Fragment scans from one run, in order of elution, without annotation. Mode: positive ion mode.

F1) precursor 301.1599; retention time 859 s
<msms>
<p mz="301.1618" intensity="999"/>
<p mz="261.8986" intensity="464"/>
<p mz="245.0826" intensity="385"/>
<p mz="116.9713" intensity="328"/>
<p mz="233.8989" intensity="314"/>
<p mz="253.9068" intensity="310"/>
<p mz="113.0561" intensity="300"/>
<p mz="235.9007" intensity="244"/>
<p mz="209.8984" intensity="235"/>
<p mz="115.9629" intensity="220"/>
</msms>

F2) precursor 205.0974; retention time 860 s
<msms>
<p mz="149.0230" intensity="999"/>
<p mz="150.0298" intensity="229"/>
<p mz="133.9754" intensity="221"/>
<p mz="168.9785" intensity="221"/>
<p mz="135.9695" intensity="207"/>
<p mz="133.9632" intensity="127"/>
<p mz="77.9400" intensity="110"/>
<p mz="150.9540" intensity="105"/>
<p mz="161.9714" intensity="105"/>
<p mz="109.9790" intensity="102"/>
</msms>

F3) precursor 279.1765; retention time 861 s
<msms>
<p mz="149.0238" intensity="999"/>
<p mz="150.0272" intensity="111"/>
<p mz="121.0285" intensity="110"/>
<p mz="167.0344" intensity="43"/>
<p mz="121.0393" intensity="41"/>
</msms>

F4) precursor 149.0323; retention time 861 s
<msms>
<p mz="121.0285" intensity="999"/>
<p mz="121.0390" intensity="463"/>
<p mz="122.0314" intensity="146"/>
<p mz="111.0430" intensity="49"/>
<p mz="80.0266" intensity="42"/>
<p mz="116.9732" intensity="21"/>
<p mz="93.0351" intensity="20"/>
</msms>

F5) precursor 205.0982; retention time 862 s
<msms>
<p mz="149.0227" intensity="999"/>
<p mz="133.9718" intensity="202"/>
<p mz="151.9863" intensity="155"/>
<p mz="121.0323" intensity="150"/>
<p mz="121.0283" intensity="132"/>
<p mz="167.0346" intensity="114"/>
<p mz="109.0291" intensity="99"/>
<p mz="150.0333" intensity="98"/>
<p mz="150.0259" intensity="84"/>
<p mz="167.9931" intensity="65"/>
</msms>

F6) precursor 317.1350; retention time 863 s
<msms>
<p mz="251.9139" intensity="999"/>
<p mz="152.9838" intensity="444"/>
<p mz="133.9770" intensity="435"/>
<p mz="235.8953" intensity="418"/>
<p mz="269.9196" intensity="324"/>
<p mz="315.2263" intensity="316"/>
<p mz="270.9289" intensity="307"/>
<p mz="292.8065" intensity="307"/>
<p mz="95.0892" intensity="290"/>
<p mz="294.8611" intensity="282"/>
</msms>

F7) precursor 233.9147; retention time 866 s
<msms>
<p mz="133.9751" intensity="999"/>
<p mz="169.9528" intensity="459"/>
<p mz="115.9610" intensity="450"/>
<p mz="115.9398" intensity="295"/>
<p mz="134.0952" intensity="287"/>
<p mz="176.0599" intensity="287"/>
<p mz="133.0672" intensity="279"/>
<p mz="200.0681" intensity="246"/>
<p mz="167.9594" intensity="237"/>
<p mz="232.1737" intensity="237"/>
</msms>

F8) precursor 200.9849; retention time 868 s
<msms>
<p mz="151.9872" intensity="999"/>
<p mz="150.9896" intensity="641"/>
<p mz="133.9758" intensity="634"/>
<p mz="142.1581" intensity="487"/>
<p mz="133.9615" intensity="414"/>
<p mz="150.9761" intensity="292"/>
<p mz="148.9598" intensity="276"/>
<p mz="132.9719" intensity="268"/>
<p mz="155.9740" intensity="252"/>
<p mz="116.0734" intensity="244"/>
</msms>

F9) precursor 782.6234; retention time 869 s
<msms>
<p mz="184.0729" intensity="999"/>
<p mz="599.5088" intensity="177"/>
<p mz="185.0808" intensity="90"/>
<p mz="782.6304" intensity="51"/>
<p mz="185.0982" intensity="39"/>
<p mz="120.9684" intensity="36"/>
<p mz="261.2286" intensity="31"/>
<p mz="699.6217" intensity="28"/>
<p mz="769.1522" intensity="28"/>
<p mz="479.0946" intensity="24"/>
</msms>

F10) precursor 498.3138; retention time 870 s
<msms>
<p mz="313.2735" intensity="999"/>
<p mz="393.2398" intensity="377"/>
<p mz="314.2742" intensity="196"/>
<p mz="98.9839" intensity="99"/>
<p mz="88.0403" intensity="96"/>
<p mz="326.2726" intensity="72"/>
<p mz="173.0212" intensity="62"/>
<p mz="394.2452" intensity="61"/>
<p mz="480.2797" intensity="56"/>
<p mz="260.0517" intensity="53"/>
</msms>

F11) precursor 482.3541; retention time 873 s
<msms>
<p mz="341.3064" intensity="999"/>
<p mz="342.3163" intensity="194"/>
<p mz="342.2997" intensity="110"/>
<p mz="464.3065" intensity="92"/>
<p mz="421.2832" intensity="79"/>
<p mz="465.3105" intensity="63"/>
<p mz="267.2642" intensity="54"/>
<p mz="434.8052" intensity="51"/>
<p mz="310.3135" intensity="39"/>
<p mz="443.2131" intensity="38"/>
</msms>

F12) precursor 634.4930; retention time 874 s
<msms>
<p mz="617.4238" intensity="999"/>
<p mz="247.2076" intensity="796"/>
<p mz="491.3756" intensity="755"/>
<p mz="617.4009" intensity="593"/>
<p mz="135.0827" intensity="495"/>
<p mz="147.0769" intensity="463"/>
<p mz="618.4772" intensity="463"/>
<p mz="221.1283" intensity="438"/>
<p mz="184.0770" intensity="414"/>
<p mz="375.3026" intensity="414"/>
</msms>
